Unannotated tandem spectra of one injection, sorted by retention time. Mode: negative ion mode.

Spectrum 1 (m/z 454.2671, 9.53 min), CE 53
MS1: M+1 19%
454.268/100.0
270.226/15.5
213.125/34.6
169.136/41.1
169.101/16.7
167.119/13.1
137.869/13.6
129.105/18.2
127.053/24.1
124.972/14.2
116.928/12.0
116.073/16.2
110.949/12.5
91.993/22.5
91.988/14.4

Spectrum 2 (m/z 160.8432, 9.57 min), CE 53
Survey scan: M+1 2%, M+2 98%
160.843/100.0
91.992/1.6
81.878/0.9

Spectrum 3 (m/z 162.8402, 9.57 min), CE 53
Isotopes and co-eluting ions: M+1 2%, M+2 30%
162.840/100.0
109.780/1.0

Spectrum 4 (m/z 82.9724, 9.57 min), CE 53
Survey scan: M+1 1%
66.959/100.0
65.455/16.1

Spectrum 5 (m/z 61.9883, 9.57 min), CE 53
61.988/100.0

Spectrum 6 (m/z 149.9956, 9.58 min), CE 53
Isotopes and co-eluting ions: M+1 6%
149.996/100.0
120.049/38.5
106.006/69.2
91.993/53.4

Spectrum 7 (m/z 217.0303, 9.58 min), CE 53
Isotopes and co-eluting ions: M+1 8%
195.091/68.0
95.949/57.5
91.990/100.0
69.893/44.8
54.897/41.2

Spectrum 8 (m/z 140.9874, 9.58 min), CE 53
135.600/42.0
123.438/43.2
92.164/35.8
91.991/100.0
70.759/33.7
60.436/32.8
56.230/35.8

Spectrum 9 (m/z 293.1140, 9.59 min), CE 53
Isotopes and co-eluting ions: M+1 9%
293.115/77.8
274.254/48.6
164.073/100.0
147.181/42.9
147.047/60.7
91.993/76.0
91.988/69.0

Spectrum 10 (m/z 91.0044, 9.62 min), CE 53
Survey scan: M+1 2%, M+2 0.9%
78.595/100.0
75.138/81.4
65.856/92.3
56.589/71.5
55.514/72.7
54.356/72.8

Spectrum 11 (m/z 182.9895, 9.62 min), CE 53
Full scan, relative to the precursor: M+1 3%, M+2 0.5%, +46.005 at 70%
112.987/27.9
68.996/100.0

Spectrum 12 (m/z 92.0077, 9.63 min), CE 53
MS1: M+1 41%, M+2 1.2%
83.883/100.0
75.603/75.9
63.148/99.1
55.356/79.2

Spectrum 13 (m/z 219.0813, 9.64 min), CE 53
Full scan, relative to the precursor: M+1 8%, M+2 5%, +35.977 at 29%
219.082/30.3
172.959/19.7
154.948/82.5
120.870/7.6
112.987/21.6
91.993/11.1
91.988/11.5
88.041/42.8
76.970/10.3
68.996/100.0

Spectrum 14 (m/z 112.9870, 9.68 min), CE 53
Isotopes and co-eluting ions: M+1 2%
112.987/3.5
68.996/100.0

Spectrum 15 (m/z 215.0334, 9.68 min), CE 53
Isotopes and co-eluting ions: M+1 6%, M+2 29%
202.761/75.1
177.879/74.5
177.020/79.6
91.991/100.0

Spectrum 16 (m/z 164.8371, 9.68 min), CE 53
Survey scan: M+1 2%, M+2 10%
164.837/100.0
157.585/4.6
91.991/12.8

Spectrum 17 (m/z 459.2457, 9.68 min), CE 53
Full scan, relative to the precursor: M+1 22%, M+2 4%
459.248/100.0
201.126/15.0
157.136/17.6
154.125/11.4
146.047/13.1
143.143/11.6
136.100/11.5
129.105/41.1
128.037/36.8
102.057/19.8
91.994/16.3
91.990/24.9
66.061/10.7

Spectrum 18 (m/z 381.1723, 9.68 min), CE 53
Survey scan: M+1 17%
343.198/100.0
308.860/23.9
295.053/20.9
235.243/22.6
213.811/20.9
186.126/66.3
129.105/45.8
113.037/23.1
87.057/86.3
75.890/25.7
74.025/55.9
71.008/18.6
67.938/17.2
67.031/18.2

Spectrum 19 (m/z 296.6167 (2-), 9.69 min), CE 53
512.269/52.6
217.086/6.7
216.754/6.3
188.733/6.7
124.009/10.9
106.982/7.8
96.961/44.1
80.966/91.4
79.958/100.0
72.166/5.9
70.021/5.8
60.169/6.2

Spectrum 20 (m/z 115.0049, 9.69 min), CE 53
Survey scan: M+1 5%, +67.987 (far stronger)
110.767/39.6
91.992/100.0
85.472/53.8
63.606/32.3
58.913/38.5

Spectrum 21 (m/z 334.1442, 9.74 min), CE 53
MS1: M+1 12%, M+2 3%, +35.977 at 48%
334.146/99.1
96.034/43.6
91.989/100.0
74.025/81.4
58.996/43.6

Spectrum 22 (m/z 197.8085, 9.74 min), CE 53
162.841/100.0
91.991/76.5
90.030/22.7
71.978/23.2
71.097/20.4

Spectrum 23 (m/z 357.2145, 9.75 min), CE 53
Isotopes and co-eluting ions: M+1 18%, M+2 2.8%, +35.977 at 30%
357.216/93.6
287.190/52.1
214.234/42.2
129.105/53.2
127.053/44.5
116.073/68.3
91.993/80.3
91.988/53.9
78.960/100.0
63.027/33.4
53.046/42.9

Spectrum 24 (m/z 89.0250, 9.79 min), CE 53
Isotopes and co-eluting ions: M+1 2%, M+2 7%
89.025/100.0
87.009/2.5
71.014/2.1
58.996/1.4

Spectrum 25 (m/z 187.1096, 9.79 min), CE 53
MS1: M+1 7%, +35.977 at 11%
187.110/100.0
91.991/38.0
88.041/53.1
88.021/17.5
62.016/15.1

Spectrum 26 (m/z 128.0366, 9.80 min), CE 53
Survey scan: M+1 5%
128.037/100.0
109.053/21.1
92.008/19.6
91.992/29.2
52.929/16.7

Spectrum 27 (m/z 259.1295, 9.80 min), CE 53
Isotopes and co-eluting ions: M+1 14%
259.130/62.7
240.115/36.6
130.089/100.0
128.037/45.0
96.961/62.6
94.055/28.3
91.993/50.2

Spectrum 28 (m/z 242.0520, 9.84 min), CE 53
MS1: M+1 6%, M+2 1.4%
61.988/100.0

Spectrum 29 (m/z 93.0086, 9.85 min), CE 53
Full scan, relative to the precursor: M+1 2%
93.010/100.0
78.874/50.8
65.015/83.1

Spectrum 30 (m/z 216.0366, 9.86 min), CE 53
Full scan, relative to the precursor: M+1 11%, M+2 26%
192.899/100.0
117.862/99.1
107.512/94.4
67.313/78.6
67.197/74.7
58.360/93.2

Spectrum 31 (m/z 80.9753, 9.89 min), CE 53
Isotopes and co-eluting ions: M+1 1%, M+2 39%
75.896/95.7
75.650/81.8
52.116/100.0

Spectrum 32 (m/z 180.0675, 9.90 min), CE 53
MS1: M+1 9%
164.045/80.8
152.078/23.1
120.055/91.5
98.893/21.3
94.039/35.1
91.993/100.0
72.010/24.7
67.953/19.9

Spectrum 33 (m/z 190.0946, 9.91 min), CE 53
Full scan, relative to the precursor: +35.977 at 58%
190.094/100.0
172.071/69.2
127.078/68.8
99.056/30.9
91.991/46.2
84.879/17.2
75.013/41.1
72.939/18.0

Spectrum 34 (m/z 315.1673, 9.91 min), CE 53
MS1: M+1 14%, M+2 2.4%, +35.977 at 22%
315.168/100.0
304.365/19.0
157.136/47.6
130.089/48.0
113.038/20.9
91.990/52.0

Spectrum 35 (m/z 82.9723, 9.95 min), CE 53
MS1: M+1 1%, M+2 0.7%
66.959/100.0

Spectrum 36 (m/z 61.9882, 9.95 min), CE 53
61.988/100.0

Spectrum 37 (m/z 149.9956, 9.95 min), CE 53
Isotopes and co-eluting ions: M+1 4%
149.996/100.0
130.193/49.9
106.006/52.1
75.952/54.0
68.736/51.1
56.214/49.9
52.753/39.6

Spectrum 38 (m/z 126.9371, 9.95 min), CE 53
118.955/5.8
99.865/5.0
91.991/10.7
82.947/100.0

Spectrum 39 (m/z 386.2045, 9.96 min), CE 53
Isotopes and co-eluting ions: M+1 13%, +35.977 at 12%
386.205/100.0
278.118/15.5
276.949/13.8
235.950/13.8
228.171/32.9
130.063/14.5
129.105/32.6
116.073/34.3
113.037/18.7
98.026/22.0
96.011/15.3
91.993/38.8
88.041/29.6
74.902/13.0

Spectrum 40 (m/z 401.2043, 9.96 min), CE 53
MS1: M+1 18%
401.207/100.0
389.255/21.4
383.194/38.3
362.791/19.6
349.038/28.1
261.317/18.9
124.078/32.8
116.074/31.6
115.089/27.6
104.989/22.0
98.026/57.5
96.010/17.9
91.990/47.8
88.041/25.0
81.022/22.5

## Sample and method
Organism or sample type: Mus musculus
Mass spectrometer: Thermo Q Exactive Orbitrap
Treatment: vehicle (saline)
Material: duodenum intestinal content
Time: 4 h after injection
Run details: treatment group: Vehicle; sample source: Intestinal content
Dataset: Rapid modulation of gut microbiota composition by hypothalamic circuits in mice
